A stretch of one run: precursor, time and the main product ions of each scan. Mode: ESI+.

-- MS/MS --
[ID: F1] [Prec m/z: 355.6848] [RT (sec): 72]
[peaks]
1) 244.1116 / 1.00
2) 147.0479 / 0.48
3) 157.0733 / 0.47
4) 129.0731 / 0.43
5) 283.1599 / 0.40
6) 186.0989 / 0.35
7) 185.0721 / 0.32
8) 172.0875 / 0.21
9) 245.1164 / 0.18
10) 129.0933 / 0.16
11) 158.0723 / 0.16
12) 148.0581 / 0.16
13) 181.1098 / 0.15
14) 72.0382 / 0.15
15) 127.0635 / 0.14
16) 84.0162 / 0.14
17) 139.0539 / 0.14
18) 312.1597 / 0.14

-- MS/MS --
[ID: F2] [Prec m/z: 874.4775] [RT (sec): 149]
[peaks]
1) 874.4764 / 1.00
2) 720.3939 / 0.18
3) 631.3562 / 0.11
4) 380.2241 / 0.09
5) 477.2764 / 0.09
6) 632.3536 / 0.08
7) 349.1780 / 0.07
8) 721.4039 / 0.06
9) 477.3141 / 0.06
10) 252.1146 / 0.05
11) 526.2916 / 0.05
12) 624.3500 / 0.05
13) 623.3502 / 0.05
14) 531.2469 / 0.04
15) 155.0539 / 0.04
16) 856.4720 / 0.04
17) 95.1036 / 0.03
18) 360.6793 / 0.03

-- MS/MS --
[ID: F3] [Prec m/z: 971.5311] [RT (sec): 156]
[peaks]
1) 971.5363 / 1.00
2) 204.0667 / 0.32
3) 506.2828 / 0.31
4) 720.4002 / 0.20
5) 557.0242 / 0.19
6) 367.1726 / 0.18
7) 678.8656 / 0.17
8) 112.0261 / 0.17
9) 361.2026 / 0.17
10) 161.0373 / 0.17
11) 244.1192 / 0.17
12) 313.1161 / 0.16
13) 487.2714 / 0.15
14) 126.0223 / 0.15
15) 506.7777 / 0.15
16) 713.4488 / 0.15
17) 414.1778 / 0.15
18) 624.3622 / 0.15

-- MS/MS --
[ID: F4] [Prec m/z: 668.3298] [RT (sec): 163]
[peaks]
1) 668.3287 / 1.00
2) 466.2749 / 0.55
3) 244.1098 / 0.51
4) 213.1029 / 0.46
5) 550.2674 / 0.20
6) 380.1827 / 0.20
7) 266.0941 / 0.19
8) 467.2683 / 0.19
9) 214.1069 / 0.16
10) 514.2581 / 0.16
11) 380.2129 / 0.16
12) 565.2740 / 0.16
13) 354.1645 / 0.15
14) 227.0862 / 0.14
15) 347.6790 / 0.14
16) 380.2047 / 0.13
17) 447.2265 / 0.13
18) 536.7692 / 0.13

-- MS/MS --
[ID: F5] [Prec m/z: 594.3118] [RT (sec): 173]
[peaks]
1) 506.2816 / 1.00
2) 409.2245 / 0.82
3) 360.6958 / 0.46
4) 177.0408 / 0.32
5) 409.7271 / 0.31
6) 457.7446 / 0.31
7) 244.1129 / 0.28
8) 126.0244 / 0.27
9) 196.0973 / 0.26
10) 574.3229 / 0.26
11) 594.3030 / 0.25
12) 372.2085 / 0.24
13) 231.0790 / 0.23
14) 467.2556 / 0.23
15) 472.6900 / 0.23
16) 518.2601 / 0.22
17) 129.0714 / 0.21
18) 294.1587 / 0.21

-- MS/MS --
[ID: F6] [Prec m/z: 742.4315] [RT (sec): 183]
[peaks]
1) 211.1228 / 1.00
2) 310.1988 / 0.96
3) 524.3030 / 0.84
4) 425.2304 / 0.67
5) 312.1427 / 0.63
6) 529.3314 / 0.51
7) 311.1986 / 0.44
8) 528.3378 / 0.40
9) 244.1135 / 0.37
10) 423.2942 / 0.34
11) 424.2876 / 0.32
12) 212.1249 / 0.31
13) 496.3134 / 0.30
14) 187.0795 / 0.29
15) 528.3800 / 0.26
16) 110.0396 / 0.24
17) 183.1259 / 0.24
18) 428.2487 / 0.24

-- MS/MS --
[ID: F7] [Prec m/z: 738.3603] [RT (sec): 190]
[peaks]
1) 524.3035 / 1.00
2) 738.3602 / 0.82
3) 310.2010 / 0.79
4) 312.1422 / 0.56
5) 425.2296 / 0.52
6) 211.1235 / 0.43
7) 528.3323 / 0.40
8) 397.2389 / 0.39
9) 213.1407 / 0.36
10) 86.0587 / 0.26
11) 129.0731 / 0.25
12) 183.1219 / 0.24
13) 423.2916 / 0.22
14) 427.2541 / 0.20
15) 329.1283 / 0.19
16) 329.3556 / 0.18
17) 265.1480 / 0.16
18) 87.9999 / 0.16

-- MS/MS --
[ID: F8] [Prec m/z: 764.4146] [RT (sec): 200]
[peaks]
1) 764.4124 / 1.00
2) 649.3786 / 0.24
3) 394.0813 / 0.19
4) 585.2984 / 0.16
5) 504.2751 / 0.16
6) 204.0639 / 0.15
7) 136.0472 / 0.13
8) 310.1632 / 0.13
9) 209.0472 / 0.12
10) 390.1011 / 0.11
11) 650.3813 / 0.11
12) 413.2554 / 0.11
13) 467.2146 / 0.11
14) 203.0780 / 0.10
15) 373.2002 / 0.10
16) 659.3696 / 0.10
17) 619.3250 / 0.10
18) 141.0753 / 0.10

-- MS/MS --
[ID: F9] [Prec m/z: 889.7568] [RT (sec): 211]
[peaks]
1) 244.1113 / 1.00
2) 614.2932 / 0.36
3) 374.1955 / 0.27
4) 429.2077 / 0.26
5) 274.0788 / 0.20
6) 724.4064 / 0.19
7) 101.0406 / 0.18
8) 245.1146 / 0.18
9) 348.6766 / 0.18
10) 401.7222 / 0.17
11) 702.6938 / 0.17
12) 147.0798 / 0.16
13) 517.2961 / 0.15
14) 136.0477 / 0.15
15) 186.0475 / 0.15
16) 137.8303 / 0.15
17) 779.5642 / 0.15
18) 227.0994 / 0.14

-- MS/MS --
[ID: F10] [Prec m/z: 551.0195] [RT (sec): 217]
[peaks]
1) 187.1215 / 1.00
2) 86.0573 / 0.38
3) 215.1184 / 0.38
4) 226.1332 / 0.25
5) 130.0326 / 0.25
6) 101.0327 / 0.23
7) 369.2031 / 0.22
8) 302.1569 / 0.21
9) 341.2081 / 0.21
10) 339.1490 / 0.20
11) 279.1544 / 0.20
12) 270.1265 / 0.19
13) 525.2710 / 0.19
14) 216.1152 / 0.18
15) 199.0891 / 0.17
16) 201.1003 / 0.17
17) 540.3860 / 0.17
18) 308.1858 / 0.17

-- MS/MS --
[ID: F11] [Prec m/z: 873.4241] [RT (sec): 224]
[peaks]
1) 756.3380 / 1.00
2) 643.2538 / 0.97
3) 572.2149 / 0.34
4) 267.1131 / 0.34
5) 644.2570 / 0.26
6) 231.1547 / 0.23
7) 758.3434 / 0.19
8) 245.1699 / 0.17
9) 573.2119 / 0.17
10) 757.3398 / 0.17
11) 373.2334 / 0.16
12) 215.1185 / 0.16
13) 302.1389 / 0.15
14) 597.3644 / 0.14
15) 503.2676 / 0.14
16) 570.9880 / 0.14
17) 645.2532 / 0.14
18) 373.1770 / 0.14

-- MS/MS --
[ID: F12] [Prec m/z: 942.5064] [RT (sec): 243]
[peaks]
1) 478.2599 / 1.00
2) 178.1228 / 0.91
3) 217.1164 / 0.91
4) 301.1830 / 0.86
5) 152.0622 / 0.85
6) 408.9867 / 0.82
7) 731.0402 / 0.82
8) 305.1499 / 0.76
9) 366.1367 / 0.73
10) 204.0725 / 0.72
11) 344.1592 / 0.72
12) 826.9529 / 0.72
13) 203.0909 / 0.71
14) 190.9995 / 0.69
15) 647.0861 / 0.68
16) 932.6629 / 0.68
17) 229.1383 / 0.67
18) 320.1554 / 0.67

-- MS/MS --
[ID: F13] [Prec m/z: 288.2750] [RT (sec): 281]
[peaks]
1) 288.2749 / 1.00
2) 106.0515 / 0.97
3) 88.0383 / 0.38
4) 240.9668 / 0.16
5) 131.0555 / 0.15
6) 130.9706 / 0.14
7) 168.1045 / 0.14
8) 244.2492 / 0.13
9) 213.0124 / 0.12
10) 154.9171 / 0.10
11) 244.1343 / 0.09
12) 261.0586 / 0.09
13) 261.2064 / 0.08
14) 228.0680 / 0.08
15) 254.0776 / 0.06

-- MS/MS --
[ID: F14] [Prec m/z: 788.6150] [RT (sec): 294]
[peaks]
1) 184.0492 / 1.00
2) 605.5479 / 0.94
3) 788.6058 / 0.66
4) 419.2321 / 0.30
5) 606.5461 / 0.25
6) 136.0489 / 0.20
7) 603.5429 / 0.19
8) 786.6071 / 0.19
9) 420.2274 / 0.18
10) 324.1804 / 0.17
11) 190.9885 / 0.16
12) 603.6536 / 0.16
13) 312.0332 / 0.16
14) 155.0236 / 0.16
15) 223.0608 / 0.16
16) 262.1070 / 0.15
17) 357.1692 / 0.15
18) 435.2128 / 0.15

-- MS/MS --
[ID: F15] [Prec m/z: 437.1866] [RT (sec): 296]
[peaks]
1) 437.1866 / 1.00
2) 154.9842 / 0.12
3) 417.2481 / 0.11
4) 134.9721 / 0.10
5) 229.0725 / 0.10
6) 149.1029 / 0.10
7) 244.2342 / 0.10
8) 119.0554 / 0.10
9) 309.1747 / 0.09
10) 203.0487 / 0.09
11) 432.8776 / 0.09
12) 147.0873 / 0.09
13) 249.1680 / 0.09
14) 288.2762 / 0.08
15) 264.0422 / 0.08
16) 93.0323 / 0.08
17) 394.1958 / 0.08
18) 299.2648 / 0.08

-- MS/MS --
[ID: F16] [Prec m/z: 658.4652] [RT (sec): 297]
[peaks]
1) 244.2455 / 1.00
2) 245.2446 / 0.19
3) 437.1813 / 0.13
4) 143.0663 / 0.13
5) 354.2751 / 0.12
6) 138.0290 / 0.12
7) 215.1206 / 0.12
8) 596.2000 / 0.12
9) 211.0876 / 0.11
10) 120.0468 / 0.11
11) 133.9896 / 0.11
12) 576.2978 / 0.11
13) 186.1482 / 0.11
14) 438.1964 / 0.11
15) 285.1523 / 0.10
16) 448.1733 / 0.10
17) 208.0856 / 0.10
18) 417.2787 / 0.10

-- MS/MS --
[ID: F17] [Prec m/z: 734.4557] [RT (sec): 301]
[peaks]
1) 437.1844 / 1.00
2) 184.0504 / 0.32
3) 438.1870 / 0.31
4) 431.2076 / 0.07
5) 185.0552 / 0.06
6) 439.1826 / 0.05
7) 146.9556 / 0.05
8) 473.3729 / 0.05
9) 469.2557 / 0.04
10) 307.6695 / 0.04
11) 339.2740 / 0.04
12) 425.9112 / 0.04
13) 117.0223 / 0.03
14) 340.3193 / 0.03
15) 110.0334 / 0.03
16) 215.1128 / 0.03
17) 227.0635 / 0.03
18) 335.0805 / 0.03

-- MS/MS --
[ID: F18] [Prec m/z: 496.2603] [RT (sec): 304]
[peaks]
1) 311.2449 / 1.00
2) 437.1839 / 0.68
3) 184.0486 / 0.32
4) 438.1909 / 0.26
5) 324.2488 / 0.21
6) 494.5641 / 0.21
7) 135.0867 / 0.21
8) 312.2499 / 0.19
9) 156.0485 / 0.19
10) 139.0797 / 0.14
11) 179.0236 / 0.14
12) 137.1029 / 0.14
13) 122.0769 / 0.13
14) 260.0607 / 0.13
15) 134.9740 / 0.13
16) 185.0482 / 0.13
17) 87.0026 / 0.13
18) 104.0723 / 0.13

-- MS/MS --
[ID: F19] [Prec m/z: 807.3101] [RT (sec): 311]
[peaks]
1) 437.1866 / 1.00
2) 438.1867 / 0.32
3) 184.0512 / 0.17
4) 516.2983 / 0.07
5) 136.0515 / 0.05
6) 185.0491 / 0.04
7) 431.2100 / 0.04
8) 119.0522 / 0.04
9) 439.1949 / 0.04
10) 120.0532 / 0.03
11) 395.2656 / 0.03
12) 299.2449 / 0.03
13) 417.2090 / 0.03
14) 238.0992 / 0.03
15) 139.0328 / 0.03
16) 627.5196 / 0.03
17) 287.1596 / 0.03
18) 201.9872 / 0.03

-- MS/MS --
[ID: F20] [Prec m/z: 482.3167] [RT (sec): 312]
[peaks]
1) 184.0514 / 1.00
2) 124.9687 / 0.21
3) 186.0571 / 0.14
4) 183.8549 / 0.14
5) 423.1999 / 0.13
6) 223.1027 / 0.12
7) 185.0548 / 0.12
8) 154.1413 / 0.11
9) 370.1077 / 0.11
10) 154.0647 / 0.11
11) 154.9792 / 0.11
12) 267.2304 / 0.11
13) 312.2468 / 0.11
14) 339.2746 / 0.11
15) 172.0173 / 0.10
16) 166.0206 / 0.10
17) 211.0471 / 0.10
18) 272.9087 / 0.10

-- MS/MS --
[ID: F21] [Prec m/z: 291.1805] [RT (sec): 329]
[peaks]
1) 249.1664 / 1.00
2) 233.1351 / 0.41
3) 203.0843 / 0.19
4) 234.1386 / 0.13
5) 191.0833 / 0.11
6) 219.1198 / 0.10
7) 217.1051 / 0.10
8) 250.1716 / 0.09
9) 217.1386 / 0.09
10) 189.0645 / 0.08
11) 201.1068 / 0.08
12) 249.2042 / 0.07
13) 175.0875 / 0.05
14) 164.0613 / 0.05
15) 119.0487 / 0.04
16) 149.0371 / 0.04
17) 218.1107 / 0.04
18) 47.9129 / 0.04

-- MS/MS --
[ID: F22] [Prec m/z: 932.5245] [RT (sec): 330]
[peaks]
1) 518.3160 / 1.00
2) 519.3175 / 0.31
3) 459.2407 / 0.20
4) 460.2414 / 0.05
5) 520.3233 / 0.05
6) 184.0501 / 0.03
7) 476.2667 / 0.02
8) 339.2786 / 0.02
9) 438.2624 / 0.02

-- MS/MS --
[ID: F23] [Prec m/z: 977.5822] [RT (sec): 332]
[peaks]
1) 454.2854 / 1.00
2) 496.3301 / 0.67
3) 313.2606 / 0.44
4) 518.3187 / 0.28
5) 455.2932 / 0.27
6) 436.2741 / 0.26
7) 456.2910 / 0.19
8) 497.3347 / 0.18
9) 184.0505 / 0.18
10) 314.2643 / 0.17
11) 339.2795 / 0.17
12) 519.3133 / 0.12
13) 340.2773 / 0.11
14) 520.3282 / 0.11
15) 438.2747 / 0.09
16) 459.2420 / 0.09
17) 437.2769 / 0.08
18) 315.2632 / 0.08

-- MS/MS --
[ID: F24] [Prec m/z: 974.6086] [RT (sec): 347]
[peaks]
1) 464.3067 / 1.00
2) 465.3118 / 0.32
3) 313.2597 / 0.14
4) 310.2939 / 0.13
5) 466.3101 / 0.11
6) 292.2823 / 0.10
7) 446.2934 / 0.08
8) 468.3058 / 0.08
9) 314.2594 / 0.07
10) 339.2763 / 0.06
11) 468.2638 / 0.06
12) 172.9990 / 0.06
13) 510.3570 / 0.05
14) 465.3812 / 0.05
15) 533.2745 / 0.04
16) 633.6412 / 0.04
17) 449.2914 / 0.04
18) 442.0283 / 0.04

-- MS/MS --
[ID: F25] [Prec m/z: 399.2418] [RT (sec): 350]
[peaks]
1) 283.2472 / 1.00
2) 119.0545 / 0.27
3) 199.0495 / 0.18
4) 380.3487 / 0.18
5) 98.9507 / 0.15
6) 296.2911 / 0.14
7) 125.9744 / 0.13
8) 159.0827 / 0.13
9) 145.0733 / 0.12
10) 135.0480 / 0.12
11) 127.0704 / 0.11
12) 148.0582 / 0.11
13) 260.8246 / 0.11
14) 265.2548 / 0.11
15) 341.2590 / 0.11
16) 253.1883 / 0.10
17) 340.1398 / 0.10
18) 105.0475 / 0.10

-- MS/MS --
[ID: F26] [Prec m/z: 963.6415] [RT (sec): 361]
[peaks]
1) 482.3175 / 1.00
2) 341.2929 / 0.40
3) 483.3214 / 0.25
4) 464.3073 / 0.18
5) 465.3047 / 0.13
6) 342.2941 / 0.08
7) 184.0495 / 0.06
8) 421.2625 / 0.04
9) 526.3135 / 0.04
10) 524.3752 / 0.04
11) 216.0437 / 0.04
12) 685.4408 / 0.03
13) 340.9506 / 0.03
14) 466.3133 / 0.03
15) 484.3192 / 0.03
16) 117.0611 / 0.03
17) 120.0511 / 0.03
18) 121.9672 / 0.03

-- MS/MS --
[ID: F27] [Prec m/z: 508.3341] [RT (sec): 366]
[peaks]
1) 367.3104 / 1.00
2) 336.3148 / 0.56
3) 368.3160 / 0.53
4) 339.2766 / 0.36
5) 339.3142 / 0.31
6) 109.0667 / 0.28
7) 154.9834 / 0.25
8) 97.0655 / 0.25
9) 138.9954 / 0.23
10) 314.2604 / 0.22
11) 95.0494 / 0.21
12) 93.0385 / 0.21
13) 338.2921 / 0.21
14) 209.1307 / 0.19
15) 354.3049 / 0.19
16) 237.0974 / 0.18
17) 480.8462 / 0.18
18) 194.9936 / 0.18

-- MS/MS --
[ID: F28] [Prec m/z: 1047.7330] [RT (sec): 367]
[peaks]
1) 524.3631 / 1.00
2) 1047.7332 / 0.21
3) 184.0492 / 0.17
4) 547.3433 / 0.16
5) 525.3770 / 0.14
6) 613.1667 / 0.11
7) 767.5754 / 0.11
8) 628.4717 / 0.11
9) 792.5984 / 0.10
10) 631.5054 / 0.09
11) 546.3481 / 0.09
12) 508.3024 / 0.09
13) 549.4026 / 0.08
14) 314.0771 / 0.08
15) 386.1926 / 0.08
16) 227.1925 / 0.08
17) 758.5781 / 0.08
18) 548.3995 / 0.08

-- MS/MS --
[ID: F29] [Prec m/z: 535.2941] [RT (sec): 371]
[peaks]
1) 194.9805 / 1.00
2) 341.2929 / 0.62
3) 264.2549 / 0.22
4) 95.0500 / 0.12
5) 195.9819 / 0.11
6) 535.2909 / 0.11
7) 195.0545 / 0.11
8) 342.2959 / 0.11
9) 176.9689 / 0.09
10) 252.2525 / 0.08
11) 533.2820 / 0.08
12) 269.0178 / 0.08
13) 343.2967 / 0.07
14) 81.0317 / 0.07
15) 264.2874 / 0.06
16) 175.0854 / 0.06
17) 169.1270 / 0.06
18) 184.0694 / 0.05

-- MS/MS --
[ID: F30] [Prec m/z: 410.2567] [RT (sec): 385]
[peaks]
1) 154.9822 / 1.00
2) 98.9498 / 0.40
3) 95.0513 / 0.23
4) 305.2160 / 0.19
5) 123.0897 / 0.18
6) 202.1006 / 0.15
7) 90.1034 / 0.15
8) 131.0777 / 0.14
9) 81.0317 / 0.14
10) 395.4041 / 0.14
11) 156.0726 / 0.13
12) 155.9865 / 0.13
13) 163.0646 / 0.13
14) 313.2566 / 0.13
15) 150.1095 / 0.13
16) 156.9881 / 0.13
17) 174.9949 / 0.13
18) 249.0673 / 0.12

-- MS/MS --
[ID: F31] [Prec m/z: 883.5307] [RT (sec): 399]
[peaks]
1) 553.2514 / 1.00
2) 554.2528 / 0.33
3) 184.0487 / 0.24
4) 555.2589 / 0.11
5) 605.5400 / 0.07
6) 146.9568 / 0.06
7) 879.7011 / 0.06
8) 369.2969 / 0.06
9) 354.3932 / 0.05
10) 223.1202 / 0.05
11) 304.1540 / 0.04
12) 355.3943 / 0.04
13) 220.0837 / 0.04
14) 626.5140 / 0.04
15) 436.3125 / 0.04
16) 494.5606 / 0.04
17) 244.1065 / 0.04
18) 627.5273 / 0.04

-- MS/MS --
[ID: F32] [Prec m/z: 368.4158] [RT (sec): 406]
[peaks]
1) 368.4147 / 1.00
2) 324.3114 / 0.30
3) 186.1302 / 0.13
4) 143.0830 / 0.12
5) 95.0476 / 0.12
6) 171.0903 / 0.12
7) 186.9901 / 0.12
8) 218.0566 / 0.12
9) 311.7213 / 0.11
10) 323.8517 / 0.11
11) 309.1572 / 0.11
12) 151.0809 / 0.10
13) 221.8603 / 0.08
14) 244.2436 / 0.08
15) 225.1715 / 0.06
16) 327.6516 / 0.06
17) 196.0891 / 0.06
18) 240.0670 / 0.06

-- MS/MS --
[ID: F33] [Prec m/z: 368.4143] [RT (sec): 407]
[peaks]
1) 368.4139 / 1.00
2) 187.1314 / 0.13
3) 324.3144 / 0.12
4) 110.0648 / 0.10
5) 149.1319 / 0.10
6) 147.0920 / 0.10
7) 245.2698 / 0.08
8) 184.1408 / 0.08
9) 96.0447 / 0.07
10) 101.0267 / 0.07
11) 183.0524 / 0.07
12) 130.9822 / 0.06
13) 133.0567 / 0.06
14) 98.9389 / 0.06
15) 325.3157 / 0.06
16) 193.1047 / 0.06
17) 194.1671 / 0.06
18) 287.0049 / 0.06

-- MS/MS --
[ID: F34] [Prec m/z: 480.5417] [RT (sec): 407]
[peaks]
1) 480.5430 / 1.00
2) 478.3342 / 0.14
3) 229.2138 / 0.14
4) 163.1283 / 0.13
5) 478.4516 / 0.12
6) 341.3068 / 0.12
7) 307.1364 / 0.12
8) 179.0157 / 0.12
9) 258.2591 / 0.11
10) 332.1866 / 0.11
11) 269.2296 / 0.11
12) 409.0112 / 0.10
13) 283.1581 / 0.10
14) 149.1003 / 0.09
15) 227.2375 / 0.09
16) 440.1500 / 0.09
17) 478.5299 / 0.09
18) 236.1065 / 0.09

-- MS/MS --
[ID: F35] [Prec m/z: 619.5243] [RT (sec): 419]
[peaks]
1) 619.5253 / 1.00
2) 323.2398 / 0.50
3) 324.2455 / 0.12
4) 247.2198 / 0.07
5) 236.2187 / 0.07
6) 518.5772 / 0.06
7) 222.0675 / 0.06
8) 466.1650 / 0.06
9) 176.1279 / 0.05
10) 453.1150 / 0.05
11) 65.9808 / 0.05
12) 149.1052 / 0.05
13) 299.2682 / 0.05
14) 293.1641 / 0.05
15) 319.2600 / 0.05
16) 335.0991 / 0.05
17) 210.1758 / 0.05
18) 560.3415 / 0.05

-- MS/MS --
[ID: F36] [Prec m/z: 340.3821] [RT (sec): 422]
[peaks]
1) 340.3813 / 1.00
2) 130.0374 / 0.09
3) 184.0477 / 0.09
4) 324.3125 / 0.09
5) 95.0495 / 0.08
6) 224.0898 / 0.08
7) 124.9678 / 0.08
8) 338.1412 / 0.08
9) 190.0722 / 0.08
10) 297.1672 / 0.07
11) 338.3274 / 0.07
12) 156.0480 / 0.07
13) 296.1366 / 0.06
14) 147.0536 / 0.06
15) 186.1130 / 0.06
16) 325.2593 / 0.06
17) 253.0873 / 0.06
18) 297.1432 / 0.06

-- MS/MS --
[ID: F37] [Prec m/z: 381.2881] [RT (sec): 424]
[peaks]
1) 109.0684 / 1.00
2) 159.0502 / 0.40
3) 124.0934 / 0.39
4) 158.1762 / 0.36
5) 259.2185 / 0.35
6) 179.0849 / 0.34
7) 305.1259 / 0.34
8) 340.3086 / 0.33
9) 280.2485 / 0.33
10) 239.0883 / 0.31
11) 242.2713 / 0.30
12) 278.0098 / 0.29
13) 337.3445 / 0.29
14) 381.2841 / 0.28
15) 186.1888 / 0.27
16) 363.3124 / 0.27
17) 110.0606 / 0.27
18) 172.1868 / 0.27

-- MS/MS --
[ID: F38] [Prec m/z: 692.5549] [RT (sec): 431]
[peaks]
1) 184.0497 / 1.00
2) 320.1342 / 0.22
3) 689.5091 / 0.15
4) 692.5488 / 0.14
5) 302.1306 / 0.12
6) 309.2674 / 0.11
7) 311.2787 / 0.10
8) 285.3434 / 0.10
9) 638.4484 / 0.10
10) 133.0704 / 0.09
11) 514.4557 / 0.09
12) 183.9331 / 0.09
13) 185.0598 / 0.08
14) 690.4302 / 0.08
15) 376.1982 / 0.08
16) 247.1333 / 0.08
17) 256.1197 / 0.08
18) 310.2906 / 0.08

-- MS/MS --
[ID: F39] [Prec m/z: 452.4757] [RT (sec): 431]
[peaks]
1) 452.4756 / 1.00
2) 200.1823 / 0.23
3) 188.0072 / 0.20
4) 282.2956 / 0.17
5) 96.9374 / 0.16
6) 85.0622 / 0.15
7) 196.1780 / 0.14
8) 118.0377 / 0.14
9) 268.2909 / 0.14
10) 97.0295 / 0.14
11) 121.0663 / 0.14
12) 228.2137 / 0.13
13) 155.0832 / 0.13
14) 359.6950 / 0.13
15) 82.9532 / 0.13
16) 212.1228 / 0.12
17) 233.1920 / 0.12
18) 450.4909 / 0.12

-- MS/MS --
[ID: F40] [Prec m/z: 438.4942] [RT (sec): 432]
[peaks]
1) 438.4961 / 1.00
2) 224.2861 / 0.09
3) 135.0688 / 0.08
4) 352.3505 / 0.08
5) 422.3046 / 0.08
6) 85.0632 / 0.07
7) 154.9792 / 0.07
8) 265.2322 / 0.07
9) 133.0609 / 0.07
10) 212.2155 / 0.07
11) 214.2337 / 0.07
12) 292.1674 / 0.07
13) 419.7307 / 0.07
14) 151.1272 / 0.07
15) 256.2120 / 0.06
16) 167.1163 / 0.06
17) 86.0648 / 0.05
18) 242.2675 / 0.05

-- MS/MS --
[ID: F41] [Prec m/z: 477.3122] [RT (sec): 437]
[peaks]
1) 153.0273 / 1.00
2) 171.0403 / 0.99
3) 477.3103 / 0.83
4) 256.2418 / 0.79
5) 365.1805 / 0.45
6) 366.1883 / 0.31
7) 154.0284 / 0.30
8) 410.1297 / 0.29
9) 254.2312 / 0.28
10) 284.2812 / 0.27
11) 115.0454 / 0.26
12) 126.0369 / 0.23
13) 242.2652 / 0.23
14) 102.0609 / 0.22
15) 97.0384 / 0.22
16) 468.3349 / 0.22
17) 253.0333 / 0.21
18) 81.0336 / 0.21

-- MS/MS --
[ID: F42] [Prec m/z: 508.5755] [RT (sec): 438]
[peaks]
1) 508.5755 / 1.00
2) 256.2502 / 0.13
3) 256.2818 / 0.07
4) 469.3680 / 0.05
5) 421.2187 / 0.05
6) 195.0741 / 0.05
7) 506.5529 / 0.05
8) 195.1046 / 0.04
9) 282.3024 / 0.04
10) 301.1971 / 0.04
11) 49.0237 / 0.04
12) 283.0946 / 0.04
13) 200.0905 / 0.04
14) 236.2288 / 0.04
15) 241.0567 / 0.03
16) 466.4911 / 0.03
17) 284.3167 / 0.03
18) 284.2799 / 0.03

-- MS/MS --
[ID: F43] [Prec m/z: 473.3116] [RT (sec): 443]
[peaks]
1) 361.1813 / 1.00
2) 305.1170 / 0.36
3) 249.0512 / 0.26
4) 362.1844 / 0.16
5) 417.2448 / 0.15
6) 306.1197 / 0.15
7) 153.0264 / 0.14
8) 418.2533 / 0.14
9) 171.0443 / 0.12
10) 96.9943 / 0.09
11) 125.0265 / 0.09
12) 473.3174 / 0.08
13) 270.0100 / 0.07
14) 250.0544 / 0.06
15) 172.0435 / 0.06
16) 107.0195 / 0.06
17) 244.2436 / 0.06
18) 135.0181 / 0.06

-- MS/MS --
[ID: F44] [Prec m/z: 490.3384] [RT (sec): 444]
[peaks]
1) 361.1831 / 1.00
2) 305.1161 / 0.61
3) 417.2466 / 0.41
4) 473.3120 / 0.27
5) 418.2505 / 0.19
6) 362.1866 / 0.17
7) 306.1222 / 0.14
8) 249.0499 / 0.11
9) 361.2602 / 0.10
10) 474.3130 / 0.10
11) 261.1171 / 0.08
12) 139.1268 / 0.08
13) 291.0677 / 0.08
14) 345.3332 / 0.08
15) 315.0965 / 0.08
16) 102.0327 / 0.07
17) 277.9205 / 0.07
18) 85.0256 / 0.07

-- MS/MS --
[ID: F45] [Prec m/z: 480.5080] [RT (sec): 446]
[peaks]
1) 480.5076 / 1.00
2) 222.0939 / 0.34
3) 194.0946 / 0.19
4) 256.2444 / 0.15
5) 121.0715 / 0.10
6) 240.1040 / 0.08
7) 195.0992 / 0.06
8) 148.0838 / 0.06
9) 167.0808 / 0.05
10) 223.0953 / 0.05
11) 176.0823 / 0.05
12) 204.0786 / 0.05
13) 464.5226 / 0.05
14) 139.0119 / 0.05
15) 102.0588 / 0.04
16) 282.2590 / 0.04
17) 209.1279 / 0.04
18) 241.1154 / 0.04

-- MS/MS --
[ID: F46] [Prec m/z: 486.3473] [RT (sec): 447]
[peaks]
1) 486.3498 / 1.00
2) 374.2239 / 0.36
3) 375.2247 / 0.29
4) 482.5255 / 0.25
5) 377.1870 / 0.24
6) 361.1810 / 0.23
7) 244.2463 / 0.17
8) 157.8037 / 0.16
9) 405.2963 / 0.16
10) 232.9945 / 0.16
11) 430.3082 / 0.15
12) 229.2768 / 0.15
13) 237.8754 / 0.15
14) 262.0894 / 0.15
15) 249.0484 / 0.15
16) 484.4117 / 0.15
17) 257.1610 / 0.14
18) 109.0676 / 0.14

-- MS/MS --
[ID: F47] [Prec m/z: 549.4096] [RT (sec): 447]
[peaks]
1) 177.0885 / 1.00
2) 133.0593 / 0.95
3) 296.2780 / 0.71
4) 295.2916 / 0.62
5) 89.0220 / 0.61
6) 221.1221 / 0.57
7) 111.0809 / 0.57
8) 131.0390 / 0.49
9) 179.0953 / 0.44
10) 155.0682 / 0.43
11) 239.1294 / 0.43
12) 102.0325 / 0.39
13) 199.1034 / 0.35
14) 188.0816 / 0.35
15) 134.0538 / 0.34
16) 146.0640 / 0.33
17) 353.2038 / 0.32
18) 403.2298 / 0.31

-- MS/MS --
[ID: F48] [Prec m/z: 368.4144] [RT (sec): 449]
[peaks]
1) 368.4144 / 1.00
2) 324.3173 / 0.09
3) 254.8327 / 0.06
4) 282.2944 / 0.06
5) 111.0726 / 0.05
6) 308.3081 / 0.05
7) 190.1378 / 0.04
8) 306.3146 / 0.04
9) 127.0098 / 0.04
10) 153.0299 / 0.04
11) 147.0896 / 0.04
12) 114.0578 / 0.04
13) 136.0898 / 0.04
14) 138.0453 / 0.04
15) 142.1354 / 0.04
16) 161.1104 / 0.04
17) 352.3990 / 0.03
18) 97.0647 / 0.03

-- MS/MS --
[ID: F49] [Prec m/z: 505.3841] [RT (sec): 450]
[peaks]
1) 133.0556 / 1.00
2) 177.0890 / 0.53
3) 89.0215 / 0.38
4) 157.0581 / 0.28
5) 270.2289 / 0.27
6) 102.0367 / 0.26
7) 141.0449 / 0.26
8) 210.1010 / 0.26
9) 296.1400 / 0.26
10) 95.0553 / 0.24
11) 189.0785 / 0.24
12) 195.1076 / 0.24
13) 312.2129 / 0.24
14) 199.1026 / 0.23
15) 429.9131 / 0.23
16) 243.1326 / 0.22
17) 271.2921 / 0.22
18) 329.2260 / 0.22

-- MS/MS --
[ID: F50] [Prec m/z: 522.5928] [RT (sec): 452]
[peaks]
1) 522.5925 / 1.00
2) 270.3010 / 0.04
3) 520.5782 / 0.03
4) 271.3028 / 0.02
5) 184.0464 / 0.02
6) 480.1449 / 0.01
7) 271.2560 / 0.01
8) 126.9449 / 0.01
9) 284.2746 / 0.01
10) 451.3522 / 0.01
11) 148.0970 / 0.01
12) 520.2628 / 0.01
13) 254.2335 / 0.01
14) 518.2651 / 0.01
15) 485.6930 / 0.01
16) 296.7355 / 0.01
17) 391.8981 / 0.01
18) 452.3580 / 0.01

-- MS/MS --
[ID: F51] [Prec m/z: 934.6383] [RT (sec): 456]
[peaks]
1) 527.2939 / 1.00
2) 693.3593 / 0.81
3) 581.2349 / 0.76
4) 637.2939 / 0.74
5) 471.2296 / 0.72
6) 749.4218 / 0.66
7) 528.2950 / 0.42
8) 638.3024 / 0.41
9) 582.2368 / 0.36
10) 415.1682 / 0.35
11) 472.2337 / 0.34
12) 619.2828 / 0.33
13) 584.3502 / 0.32
14) 529.2996 / 0.30
15) 750.4290 / 0.30
16) 751.4292 / 0.30
17) 694.3570 / 0.27
18) 583.3533 / 0.26

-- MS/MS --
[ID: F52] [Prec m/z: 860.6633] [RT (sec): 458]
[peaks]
1) 184.0499 / 1.00
2) 521.5056 / 0.31
3) 264.2541 / 0.26
4) 799.5251 / 0.21
5) 792.5823 / 0.20
6) 520.5020 / 0.19
7) 109.0738 / 0.19
8) 177.0914 / 0.18
9) 540.5311 / 0.17
10) 790.5487 / 0.17
11) 283.0084 / 0.16
12) 311.2906 / 0.16
13) 794.5850 / 0.16
14) 857.5810 / 0.16
15) 410.4641 / 0.14
16) 798.5124 / 0.14
17) 723.5320 / 0.14
18) 794.5031 / 0.13

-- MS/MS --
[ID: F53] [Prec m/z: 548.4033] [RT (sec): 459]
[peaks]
1) 376.3823 / 1.00
2) 377.3879 / 0.64
3) 270.2618 / 0.30
4) 294.2615 / 0.23
5) 395.3984 / 0.22
6) 213.1408 / 0.21
7) 184.0898 / 0.20
8) 294.2956 / 0.20
9) 295.2650 / 0.19
10) 196.1812 / 0.19
11) 295.3060 / 0.19
12) 378.3865 / 0.19
13) 394.3961 / 0.19
14) 89.0197 / 0.18
15) 296.2910 / 0.18
16) 307.2582 / 0.18
17) 179.1170 / 0.17
18) 231.0871 / 0.17

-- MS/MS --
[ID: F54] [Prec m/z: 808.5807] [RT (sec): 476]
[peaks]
1) 184.0511 / 1.00
2) 217.1208 / 0.22
3) 185.0547 / 0.21
4) 107.0543 / 0.20
5) 163.9824 / 0.15
6) 207.9723 / 0.15
7) 364.1690 / 0.15
8) 580.8685 / 0.15
9) 86.0574 / 0.14
10) 123.0434 / 0.12
11) 424.2021 / 0.12
12) 550.2786 / 0.12
13) 584.9673 / 0.12
14) 672.2153 / 0.12
15) 146.9604 / 0.12
16) 607.5381 / 0.12
17) 149.1051 / 0.12
18) 129.0712 / 0.12

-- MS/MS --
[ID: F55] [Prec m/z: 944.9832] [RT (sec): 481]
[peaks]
1) 944.9905 / 1.00
2) 642.6954 / 0.93
3) 124.9970 / 0.81
4) 768.6085 / 0.81
5) 217.0943 / 0.77
6) 158.9526 / 0.76
7) 824.7195 / 0.70
8) 869.8666 / 0.69
9) 368.1887 / 0.68
10) 136.0438 / 0.67
11) 929.6779 / 0.67
12) 336.0446 / 0.63
13) 547.6813 / 0.60
14) 651.3167 / 0.60
15) 790.6268 / 0.60
16) 738.1529 / 0.58
17) 443.2479 / 0.57
18) 317.1134 / 0.56

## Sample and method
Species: Homo sapiens
Mass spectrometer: maXis
Run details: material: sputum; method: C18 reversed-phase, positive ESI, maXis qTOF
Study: Cross Sectional CF Sputum Samples
Tags: cystic fibrosis, sputum
